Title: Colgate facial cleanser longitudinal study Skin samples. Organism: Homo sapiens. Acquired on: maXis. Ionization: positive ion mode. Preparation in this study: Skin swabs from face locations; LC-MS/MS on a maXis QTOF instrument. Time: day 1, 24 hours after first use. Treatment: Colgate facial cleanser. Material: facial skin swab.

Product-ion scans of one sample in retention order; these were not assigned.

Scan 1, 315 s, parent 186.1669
170.056:0.20, 169.103:0.07, 167.145:0.07, 157.142:0.20, 156.132:0.13
155.142:0.16, 154.126:0.31, 142.118:0.21, 139.148:0.20, 128.107:1.00
97.103:0.22

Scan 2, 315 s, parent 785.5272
783.439:0.01, 782.474:0.01, 767.460:0.01, 471.332:0.01, 373.327:0.03
372.327:0.23, 371.327:0.92, 331.239:0.01, 270.267:0.01, 269.268:0.14
268.264:1.00, 228.177:0.01, 177.071:0.01, 173.134:0.01

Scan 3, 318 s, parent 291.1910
289.224:0.16, 273.191:0.14, 261.039:0.11, 255.165:0.11, 243.207:0.18
232.163:0.54, 231.160:1.00, 217.141:0.33, 203.127:0.55, 203.107:0.21
161.131:0.19, 125.097:0.21, 109.104:0.18, 91.058:0.26

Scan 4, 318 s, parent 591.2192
589.348:0.44, 544.331:0.23, 429.213:0.28, 402.233:0.29, 327.155:0.23
293.219:0.21, 247.056:1.00, 205.048:0.66, 201.128:0.23, 195.109:0.22
175.073:0.33, 163.110:0.21, 160.051:0.22, 127.070:0.24

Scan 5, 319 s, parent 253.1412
249.239:0.69, 235.157:0.96, 225.114:0.59, 191.177:0.71, 153.125:0.91
111.075:1.00

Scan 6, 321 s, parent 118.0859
118.086:1.00, 91.058:0.27

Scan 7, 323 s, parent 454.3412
454.344:1.00, 408.331:0.09, 381.340:0.08, 313.121:0.09, 285.216:0.09
267.061:0.11, 265.151:0.08, 229.138:0.08, 183.098:0.12, 169.156:0.08
156.072:0.09, 139.078:0.09, 135.109:0.08, 97.098:0.08

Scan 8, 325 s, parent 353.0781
353.074:1.00, 336.213:0.12, 291.233:0.09, 291.184:0.11, 289.131:0.10
249.154:0.17, 235.127:0.10, 233.141:0.11, 223.140:0.13, 193.115:0.15
167.104:0.11, 122.066:0.10, 109.065:0.11, 103.076:0.25

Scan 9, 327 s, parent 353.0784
353.080:1.00, 335.271:0.10, 335.234:0.09, 331.194:0.10, 317.214:0.12
306.253:0.11, 295.246:0.15, 257.161:0.14, 194.086:0.12, 177.086:0.09
173.135:0.10, 125.093:0.11, 123.087:0.18, 81.069:0.23

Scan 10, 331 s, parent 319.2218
319.225:1.00, 317.214:0.15, 301.260:0.09, 299.258:0.16, 296.194:0.08
295.190:0.07, 287.184:0.08, 272.175:0.11, 263.236:0.11, 194.128:0.09
175.145:0.14, 167.104:0.07, 137.060:0.07, 119.088:0.07

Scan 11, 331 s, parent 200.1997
200.203:1.00, 186.045:0.19, 173.113:0.18, 140.036:0.25

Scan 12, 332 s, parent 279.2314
279.229:0.65, 261.219:0.48, 243.213:0.53, 205.157:0.24, 203.177:1.00
187.148:0.29, 173.129:0.28, 151.107:0.42, 141.091:0.46, 135.113:0.35
109.099:0.28, 105.072:0.33, 99.043:0.57, 95.086:0.60

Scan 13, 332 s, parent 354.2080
354.207:0.12, 333.183:0.08, 332.191:0.27, 331.193:1.00, 319.234:0.06
314.181:0.20, 313.182:0.75, 259.219:0.06, 251.155:0.06, 173.134:0.06
159.013:0.15, 128.118:0.06, 121.106:0.06, 91.054:0.07

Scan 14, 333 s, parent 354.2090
335.242:0.04, 333.203:0.05, 332.203:0.12, 331.194:1.00, 331.129:0.04
328.251:0.03, 314.187:0.20, 313.184:0.69, 230.080:0.03, 185.028:0.05
127.039:0.04, 107.072:0.04, 98.105:0.04, 91.054:0.10

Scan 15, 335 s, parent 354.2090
354.204:0.08, 335.228:0.10, 332.199:0.26, 331.191:1.00, 331.153:0.08
314.186:0.19, 313.184:0.83, 313.147:0.08, 307.234:0.07, 271.166:0.07
263.235:0.14, 171.004:0.16, 97.103:0.09, 91.053:0.15

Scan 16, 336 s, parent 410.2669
395.268:0.30, 368.156:0.25, 324.150:0.28, 293.209:0.26, 285.246:0.27
270.178:0.25, 221.158:0.30, 169.082:0.55, 163.077:1.00, 141.125:0.26
127.108:0.28, 125.099:0.27, 123.080:0.30, 123.045:0.30

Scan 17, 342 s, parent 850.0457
850.043:0.56, 808.991:0.23, 807.990:1.00, 791.458:0.05, 676.025:0.06
675.974:0.25, 583.967:0.08, 563.970:0.10, 552.011:0.06, 543.961:0.08
471.958:0.06, 247.132:0.05, 245.939:0.07, 234.974:0.05

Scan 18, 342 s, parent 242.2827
242.281:1.00, 223.206:0.44, 223.146:0.21, 206.196:0.34, 205.195:0.44
201.188:0.25, 185.152:0.20, 163.146:0.38, 149.125:0.18, 143.107:0.23
139.118:0.19, 121.103:0.18, 97.098:0.19, 95.084:0.29

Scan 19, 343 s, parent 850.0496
850.057:0.26, 809.007:0.23, 808.000:1.00, 675.981:0.14, 563.960:0.05
543.959:0.08, 319.939:0.06, 299.928:0.07, 250.915:0.06, 247.934:0.07
245.947:0.05, 236.960:0.05, 215.136:0.06, 129.064:0.04

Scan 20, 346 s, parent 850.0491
850.043:0.39, 809.006:0.18, 808.004:1.00, 695.978:0.05, 675.980:0.20
563.974:0.04, 543.969:0.09, 451.963:0.05, 431.951:0.04, 319.937:0.05
256.971:0.03, 248.916:0.07, 245.937:0.03, 225.927:0.03

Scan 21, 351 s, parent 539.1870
539.186:1.00, 537.334:0.09, 537.286:0.08, 447.297:0.08, 326.158:0.07
301.179:0.08, 235.178:0.07, 227.164:0.08, 209.153:0.11, 205.199:0.08
192.149:0.07, 191.104:0.09, 167.144:0.07, 103.056:0.07

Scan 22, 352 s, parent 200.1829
181.158:0.81, 163.141:0.71, 159.957:0.37, 129.093:0.78, 121.100:0.52
97.099:1.00, 93.069:0.72

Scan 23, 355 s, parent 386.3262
386.330:1.00, 327.247:0.13, 313.151:0.11, 261.232:0.10, 249.141:0.10
233.185:0.16, 233.122:0.12, 215.170:0.11, 215.141:0.10, 175.138:0.11
175.125:0.10, 167.112:0.14, 133.083:0.10, 133.068:0.18

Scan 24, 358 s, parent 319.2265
317.322:1.00, 305.347:0.21, 302.212:0.23, 301.206:0.36, 299.194:0.26
278.099:0.27, 273.188:0.30, 219.132:0.21, 180.170:0.18, 161.090:0.20
135.079:0.20, 133.103:0.24, 113.096:0.37, 89.062:0.21

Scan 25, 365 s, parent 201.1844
201.187:1.00, 183.170:0.06, 159.122:0.07, 125.093:0.05, 109.100:0.08
101.062:0.11, 97.060:0.10, 95.085:0.16, 85.099:0.04

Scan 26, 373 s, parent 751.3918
751.384:1.00, 749.452:0.10, 747.447:0.04, 672.501:0.05, 671.489:0.14
631.430:0.10, 461.790:0.04, 457.223:0.04, 413.192:0.05, 365.136:0.04
291.231:0.05, 257.246:0.05, 133.085:0.11, 89.063:0.04

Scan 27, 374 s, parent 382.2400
360.225:0.22, 359.223:1.00, 341.370:0.07, 341.215:0.98, 327.199:0.07
322.309:0.10, 195.099:0.06, 187.031:0.10, 185.028:0.10, 177.165:0.07
149.130:0.09, 133.084:0.09, 99.047:0.09, 86.108:0.09

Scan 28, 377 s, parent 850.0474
850.042:0.45, 809.995:0.05, 809.000:0.20, 807.997:1.00, 675.979:0.14
583.976:0.04, 451.942:0.07, 411.938:0.04, 359.943:0.05, 356.292:0.05
324.930:0.04, 245.931:0.04, 227.198:0.05, 175.989:0.04

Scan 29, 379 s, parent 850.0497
850.061:0.25, 847.459:0.05, 809.005:0.20, 808.001:1.00, 695.979:0.05
675.980:0.11, 563.969:0.05, 543.989:0.04, 452.955:0.04, 451.963:0.05
431.955:0.04, 411.942:0.05, 319.929:0.05, 227.207:0.05

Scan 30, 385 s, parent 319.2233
319.223:1.00, 285.217:0.05, 267.213:0.05, 265.252:0.06, 245.141:0.10
232.121:0.05, 179.085:0.10, 157.116:0.08, 95.089:0.09, 93.066:0.02

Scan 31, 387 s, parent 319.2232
319.223:1.00, 303.234:0.05, 279.225:0.03, 273.187:0.11, 265.257:0.13
225.227:0.06, 193.062:0.06, 191.108:0.03, 190.159:0.06, 151.093:0.10

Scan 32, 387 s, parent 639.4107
639.409:1.00, 623.436:0.05, 619.437:0.06, 363.253:0.11, 333.190:0.05
300.262:0.05, 295.225:0.04, 265.247:0.07, 249.140:0.04, 239.115:0.06
228.135:0.04, 201.145:0.05, 190.130:0.06, 177.114:0.05

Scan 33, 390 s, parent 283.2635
265.252:1.00, 264.250:0.37, 263.235:0.36, 248.241:0.23, 247.244:0.60
242.279:0.24, 241.213:0.26, 185.156:0.28, 183.101:0.28, 181.158:0.31
152.112:0.34, 137.131:0.24, 135.121:0.26, 97.062:0.59

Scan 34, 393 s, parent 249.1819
249.185:1.00, 245.110:0.08, 233.145:0.07, 231.167:0.11, 222.212:0.03
208.963:0.09, 191.080:0.15, 145.095:0.07, 135.117:0.12, 125.088:0.09
95.084:0.13

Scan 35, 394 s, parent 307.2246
307.222:1.00, 305.235:0.04, 305.207:0.11, 283.148:0.04, 269.189:0.04
267.223:0.04, 213.161:0.04, 210.107:0.04, 192.180:0.04, 179.104:0.05
167.101:0.05, 159.120:0.04, 146.104:0.06, 99.046:0.05

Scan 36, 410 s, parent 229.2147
229.213:1.00, 189.109:0.10, 177.159:0.10, 172.169:0.11, 172.142:0.07
139.113:0.15, 137.138:0.06, 135.116:0.09, 131.102:0.11, 115.065:0.08
111.075:0.11, 101.057:0.10, 97.101:0.09

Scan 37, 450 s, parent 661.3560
661.354:1.00, 659.455:0.02, 659.409:0.01, 582.471:0.03, 581.465:0.05
581.396:0.02, 542.403:0.03, 541.404:0.12, 405.295:0.01, 347.260:0.01
239.088:0.02, 221.136:0.01, 133.085:0.01, 109.099:0.01

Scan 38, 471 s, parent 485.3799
485.382:1.00, 483.380:0.52, 482.413:0.03, 482.366:0.02, 469.366:0.02
445.359:0.02, 413.107:0.02, 369.307:0.01, 239.119:0.01, 225.122:0.01
214.180:0.01, 209.114:0.05, 99.043:0.01, 83.047:0.02

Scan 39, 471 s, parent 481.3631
481.361:1.00, 479.338:0.11, 465.411:0.04, 465.373:0.03, 464.413:0.04
463.402:0.08, 280.261:0.03, 266.250:0.04, 195.117:0.03, 191.108:0.04
177.119:0.03, 168.109:0.04, 124.116:0.03, 117.062:0.04

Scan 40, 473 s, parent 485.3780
485.379:1.00, 483.379:0.42, 482.418:0.08, 482.365:0.03, 425.336:0.03
259.140:0.02, 249.180:0.02, 243.242:0.02, 227.114:0.02, 224.049:0.02
215.199:0.02, 209.116:0.05, 191.110:0.02, 163.076:0.03

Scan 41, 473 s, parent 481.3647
481.364:1.00, 479.334:0.09, 465.320:0.04, 463.397:0.05, 463.328:0.04
419.366:0.04, 411.290:0.04, 405.296:0.04, 264.206:0.05, 259.170:0.04
239.145:0.04, 177.164:0.04, 125.058:0.04, 103.040:0.04

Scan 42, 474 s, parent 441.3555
441.353:1.00, 439.428:0.05, 439.358:0.07, 439.329:0.04, 439.300:0.05
425.370:0.06, 374.327:0.05, 286.267:0.05, 259.199:0.04, 257.225:0.05
243.127:0.04, 175.127:0.06, 153.128:0.05, 117.093:0.04

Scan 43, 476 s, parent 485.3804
485.381:1.00, 483.419:0.07, 483.371:0.13, 482.418:0.07, 482.367:0.06
331.236:0.03, 327.229:0.02, 243.231:0.03, 225.216:0.02, 215.199:0.03
209.155:0.02, 205.198:0.03, 125.098:0.03, 85.027:0.03

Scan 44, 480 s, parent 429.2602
429.259:1.00, 427.332:0.21, 413.335:0.09, 411.367:0.05, 371.319:0.05
353.311:0.05, 275.277:0.04, 232.064:0.04, 225.161:0.04, 197.118:0.04
189.103:0.05, 178.130:0.04, 173.137:0.06, 97.100:0.08

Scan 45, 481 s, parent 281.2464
281.244:0.54, 265.250:0.18, 265.181:0.14, 249.225:0.20, 235.206:1.00
231.210:0.14, 217.197:0.63, 207.172:0.14, 193.190:0.14, 191.181:0.15
171.136:0.19, 161.129:0.14, 133.104:0.27, 123.120:0.27

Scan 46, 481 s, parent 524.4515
524.457:1.00, 522.432:0.20, 522.385:0.20, 522.335:0.19, 508.423:0.63
507.415:0.70, 485.339:0.27, 291.208:0.19, 203.125:0.18, 195.127:0.30
177.164:0.21, 135.081:0.20, 133.085:0.26, 118.091:0.29

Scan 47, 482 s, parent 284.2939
279.902:0.10, 267.191:0.17, 267.157:0.20, 265.214:0.14, 261.240:0.20
243.231:1.00, 240.227:0.21, 237.231:0.19, 227.087:0.13, 215.203:0.30
177.170:0.28, 141.167:0.14, 128.152:0.22, 85.102:0.30

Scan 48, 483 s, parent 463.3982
463.393:1.00, 409.356:0.21, 279.233:0.41, 277.219:0.21, 239.149:0.64
192.109:0.26, 181.096:0.23, 151.101:0.42, 135.110:0.24, 133.085:0.49
127.143:0.25, 97.102:0.23, 95.084:0.30, 89.061:0.42

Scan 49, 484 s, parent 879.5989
879.601:1.00, 877.585:0.06, 859.597:0.02, 481.360:0.03, 455.251:0.02
397.322:0.05, 369.153:0.02, 315.200:0.02, 311.294:0.03, 293.135:0.02
208.149:0.02, 203.183:0.03, 142.094:0.02, 133.086:0.03

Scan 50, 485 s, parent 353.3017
353.300:1.00, 351.212:0.09, 335.340:0.04, 331.303:0.21, 313.290:0.07
307.268:0.07, 265.073:0.04, 247.206:0.05, 208.181:0.05, 207.176:0.04
158.125:0.04, 119.081:0.04, 97.106:0.06, 96.044:0.06

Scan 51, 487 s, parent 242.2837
242.282:1.00, 207.133:0.06

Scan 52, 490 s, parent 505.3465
505.346:1.00, 503.355:0.07, 503.316:0.05, 427.341:0.04, 298.275:0.04
280.259:0.06, 275.256:0.04, 255.246:0.04, 245.246:0.04, 240.220:0.04
197.142:0.05, 171.142:0.08, 125.095:0.04, 95.087:0.07

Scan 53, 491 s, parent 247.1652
247.169:0.77, 206.140:0.12, 125.089:0.11, 124.087:1.00

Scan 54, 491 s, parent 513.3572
511.398:0.51, 476.437:0.22, 466.375:0.20, 397.274:0.25, 297.216:1.00
289.248:0.20, 268.212:0.20, 257.246:0.40, 229.215:0.43, 217.115:0.42
209.158:0.25, 179.103:0.26, 153.057:0.20, 123.041:0.37

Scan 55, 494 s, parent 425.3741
425.373:1.00, 423.327:0.69, 391.342:0.17, 301.211:0.19, 263.228:0.20
229.192:0.16, 227.178:0.19, 202.130:0.17, 201.161:0.17, 191.179:0.23
158.114:0.26, 153.048:0.22, 125.054:0.17, 91.052:0.19

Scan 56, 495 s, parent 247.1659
247.169:1.00, 207.140:0.09, 165.116:0.06, 125.089:0.11, 124.108:0.07
124.086:0.55, 121.101:0.13

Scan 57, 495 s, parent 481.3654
481.364:1.00, 479.330:0.15, 461.325:0.05, 405.332:0.04, 382.341:0.05
255.229:0.05, 238.043:0.05, 230.161:0.07, 213.117:0.05, 201.133:0.05
191.182:0.06, 184.068:0.06, 175.133:0.08, 163.110:0.06

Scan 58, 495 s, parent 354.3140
354.315:1.00, 345.328:0.18, 333.317:0.20, 332.303:0.22, 331.302:0.73
327.282:0.43, 319.297:0.18, 311.293:0.21, 293.284:0.20, 287.017:0.18
221.110:0.21, 195.059:0.18, 132.094:0.24, 110.104:0.16

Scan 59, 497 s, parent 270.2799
270.276:1.00, 251.127:0.08, 235.134:0.08, 233.151:0.04, 229.212:0.06
229.099:0.06, 159.151:0.08, 135.113:0.08

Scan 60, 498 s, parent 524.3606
524.364:1.00, 521.404:0.14, 447.384:0.11, 447.309:0.12, 394.373:0.15
377.214:0.12, 273.164:0.11, 255.229:0.11, 233.132:0.10, 231.197:0.14
201.175:0.12, 174.158:0.24, 173.151:0.34, 117.097:0.18

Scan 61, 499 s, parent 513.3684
511.395:0.17, 510.333:0.17, 429.280:0.26, 387.263:0.17, 243.171:0.15
233.177:0.20, 231.193:0.54, 214.157:0.26, 175.131:0.36, 173.153:1.00
159.137:0.16, 117.093:0.24, 115.111:0.34, 81.031:0.29

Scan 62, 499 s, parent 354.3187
332.326:0.21, 331.299:1.00, 313.291:0.46, 313.180:0.23, 309.265:0.24
295.281:0.21, 292.116:0.26, 251.268:0.20, 237.224:0.31, 201.182:0.27
152.156:0.44, 143.091:0.37, 131.085:0.21, 109.101:0.42

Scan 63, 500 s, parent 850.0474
850.047:0.38, 847.568:0.11, 847.217:0.07, 810.011:0.10, 809.000:0.15
808.001:1.00, 675.984:0.21, 543.953:0.08, 523.970:0.07, 436.282:0.06
320.918:0.10, 303.157:0.06, 296.141:0.07, 115.074:0.06

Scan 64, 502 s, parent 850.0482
850.042:0.64, 847.593:0.11, 810.002:0.06, 808.999:0.25, 808.000:1.00
675.971:0.15, 469.283:0.09, 406.303:0.06, 405.217:0.06, 291.167:0.07
285.152:0.05, 249.893:0.06, 210.165:0.07, 151.147:0.06

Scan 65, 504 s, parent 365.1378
365.135:1.00, 363.301:0.12, 363.273:0.09, 349.189:0.09, 322.311:0.13
321.278:0.08, 247.237:0.15, 221.149:0.13, 167.091:0.21, 165.164:0.07
127.069:0.13, 123.021:0.10, 111.116:0.22, 95.085:0.20

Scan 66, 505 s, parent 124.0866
124.086:1.00, 123.965:0.11

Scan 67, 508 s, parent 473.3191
471.338:0.20, 453.351:0.08, 417.257:0.40, 408.357:0.07, 363.197:0.10
362.190:0.34, 361.194:1.00, 307.271:0.10, 305.131:0.33, 250.067:0.18
249.187:0.10, 249.066:0.88, 149.061:0.07, 138.005:0.07

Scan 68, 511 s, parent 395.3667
393.290:0.92, 377.215:0.82, 335.159:0.65, 297.280:0.54, 264.034:0.56
259.174:0.57, 257.222:0.58, 255.214:1.00, 241.195:0.67, 227.180:0.52
180.179:0.58, 177.089:0.57, 123.120:0.76, 119.083:0.99

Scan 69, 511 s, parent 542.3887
429.284:0.11, 371.244:0.10, 311.214:0.10, 249.204:0.09, 243.175:0.10
233.175:0.28, 231.196:0.29, 214.152:0.17, 175.133:0.31, 173.155:1.00
118.095:0.14, 117.091:0.61, 115.112:0.68, 81.031:0.20

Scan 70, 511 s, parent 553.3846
553.381:1.00, 551.632:0.03, 534.495:0.03, 294.206:0.03, 272.195:0.06
243.173:0.03, 231.213:0.03, 227.128:0.03, 219.146:0.03, 214.157:0.06
206.207:0.03, 175.134:0.06, 173.156:0.11, 115.116:0.03

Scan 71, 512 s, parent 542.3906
371.248:0.18, 271.261:0.62, 243.233:0.16, 243.176:0.33, 233.175:0.21
231.195:0.17, 191.160:0.17, 175.133:0.19, 174.154:0.24, 173.153:1.00
117.091:0.43, 115.112:0.78, 101.096:0.17, 81.030:0.30

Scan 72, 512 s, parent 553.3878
553.385:1.00, 551.473:0.18, 551.436:0.15, 551.393:0.14, 550.634:0.19
535.453:0.12, 534.485:0.10, 389.014:0.11, 277.176:0.14, 175.132:0.10
174.155:0.12, 173.156:0.56, 165.091:0.15, 117.092:0.16

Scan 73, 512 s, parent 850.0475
850.047:0.29, 847.578:0.11, 831.654:0.05, 808.995:0.16, 808.003:1.00
675.979:0.07, 655.982:0.08, 635.992:0.06, 583.973:0.12, 523.949:0.05
301.215:0.05, 236.961:0.06, 179.101:0.05, 166.100:0.05

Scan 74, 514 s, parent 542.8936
540.390:0.20, 507.455:0.17, 487.329:0.17, 387.271:0.23, 272.268:0.17
271.263:0.78, 243.230:0.35, 233.176:0.17, 223.198:0.17, 175.155:0.21
173.154:1.00, 117.088:0.62, 115.114:0.35, 102.100:0.17

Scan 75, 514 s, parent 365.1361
365.140:1.00, 363.332:0.13, 363.211:0.06, 363.137:0.08, 307.301:0.08
251.079:0.07, 169.089:0.10, 151.148:0.08, 87.047:0.10

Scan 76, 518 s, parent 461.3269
459.371:0.25, 297.264:0.17, 295.264:0.60, 283.248:0.20, 238.181:0.16
197.189:0.18, 183.106:0.18, 182.164:0.20, 163.072:0.19, 159.119:0.18
151.076:0.19, 149.057:1.00, 133.089:0.20, 97.061:0.17

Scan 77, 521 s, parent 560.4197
407.301:0.07, 349.260:0.07, 291.215:0.26, 234.178:0.06, 233.176:0.36
231.195:0.06, 176.137:0.08, 175.131:0.89, 174.157:0.10, 173.153:0.62
118.094:0.05, 117.090:1.00, 115.110:0.55, 115.075:0.13

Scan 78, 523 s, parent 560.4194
349.260:0.09, 291.217:0.10, 234.175:0.07, 233.174:0.35, 231.190:0.06
176.138:0.08, 175.133:0.63, 173.153:0.53, 173.117:0.07, 117.091:1.00
116.113:0.05, 115.112:0.71, 115.076:0.05, 101.095:0.08

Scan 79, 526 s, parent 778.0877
778.083:0.23, 736.042:0.16, 695.009:0.09, 693.990:1.00, 541.977:0.08
449.967:0.10, 447.292:0.11, 429.946:0.09, 233.178:0.16, 175.135:0.15
161.136:0.08, 157.128:0.11, 117.090:0.17, 101.060:0.12

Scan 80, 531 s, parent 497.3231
497.318:1.00, 494.460:0.11, 489.803:0.11, 479.410:0.14, 251.209:0.22
245.203:0.12, 227.161:0.16, 217.143:0.13, 211.168:0.14, 177.126:0.14
131.031:0.12, 124.084:0.14, 120.090:0.12, 98.985:0.13

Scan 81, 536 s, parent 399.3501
383.224:0.20, 351.323:0.20, 333.287:0.21, 310.276:0.22, 263.169:0.21
225.097:0.28, 211.204:1.00, 171.134:0.50, 157.124:0.29, 125.098:0.25
101.095:0.53, 98.984:0.25, 98.110:0.20, 78.070:0.19

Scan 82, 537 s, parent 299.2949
289.272:0.16, 275.262:0.08, 271.259:1.00, 253.257:0.11, 253.144:0.09
234.224:0.08, 216.183:0.07, 179.010:0.06, 169.118:0.06, 157.116:0.07
123.112:0.06, 117.095:0.14, 101.057:0.08, 97.064:0.12

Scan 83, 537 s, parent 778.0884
775.575:0.09, 736.034:0.47, 694.996:0.21, 693.991:1.00, 561.981:0.15
541.958:0.10, 429.941:0.07, 389.926:0.09, 317.936:0.08, 269.246:0.10
261.175:0.08, 233.176:0.07, 215.967:0.07, 117.088:0.07

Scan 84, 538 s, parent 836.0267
809.002:0.67, 808.005:0.94, 469.310:0.23, 291.220:0.31, 282.173:0.22
242.194:0.33, 241.147:0.22, 232.196:0.71, 231.196:0.26, 197.112:0.33
173.154:1.00, 115.113:0.51, 101.098:0.48, 101.068:0.22

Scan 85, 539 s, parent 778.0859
778.097:0.29, 736.032:0.15, 694.998:0.06, 693.992:1.00, 541.965:0.08
485.326:0.06, 449.950:0.07, 429.947:0.13, 382.965:0.06, 347.987:0.06
338.931:0.08, 269.240:0.07, 117.089:0.09, 101.060:0.09

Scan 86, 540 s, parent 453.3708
453.367:1.00, 393.344:0.33, 303.226:0.20, 258.236:0.16, 254.252:0.22
244.228:0.15, 227.130:0.17, 226.220:0.19, 217.189:0.17, 205.192:0.18
181.167:0.22, 128.070:0.18, 123.118:0.19, 95.085:0.20

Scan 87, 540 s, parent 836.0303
836.029:1.00, 808.006:0.66, 675.975:0.36, 429.294:0.19, 371.250:0.23
233.174:0.45, 232.204:0.22, 231.198:0.46, 175.132:0.38, 174.156:0.43
173.155:0.69, 117.093:0.40, 115.112:0.59, 101.097:0.31

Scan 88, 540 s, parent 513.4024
511.327:0.38, 511.268:0.30, 495.397:0.35, 453.373:0.50, 282.262:0.47
281.238:0.50, 263.192:0.36, 204.182:0.33, 203.176:0.68, 191.184:1.00
171.135:1.00, 142.937:0.44, 117.094:0.31, 97.103:0.53

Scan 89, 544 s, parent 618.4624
407.298:0.08, 349.259:0.12, 291.216:0.25, 233.174:0.53, 231.196:0.16
176.136:0.09, 175.132:0.81, 174.156:0.10, 173.153:1.00, 117.091:0.97
116.115:0.08, 115.111:0.82, 115.075:0.10, 101.096:0.12

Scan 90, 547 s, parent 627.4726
627.475:0.39, 601.424:0.12, 429.277:0.13, 301.213:0.11, 291.219:0.10
233.175:0.26, 231.194:0.21, 214.154:0.11, 175.134:0.38, 173.155:1.00
157.127:0.09, 117.091:0.43, 115.112:0.60, 99.079:0.09

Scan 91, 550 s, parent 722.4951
719.611:0.09, 665.465:0.12, 664.461:0.53, 663.450:1.00, 607.386:0.33
551.327:0.34, 496.266:0.39, 495.265:0.42, 440.199:0.18, 439.207:0.28
383.141:0.21, 327.075:0.16, 251.046:0.13, 117.089:0.10
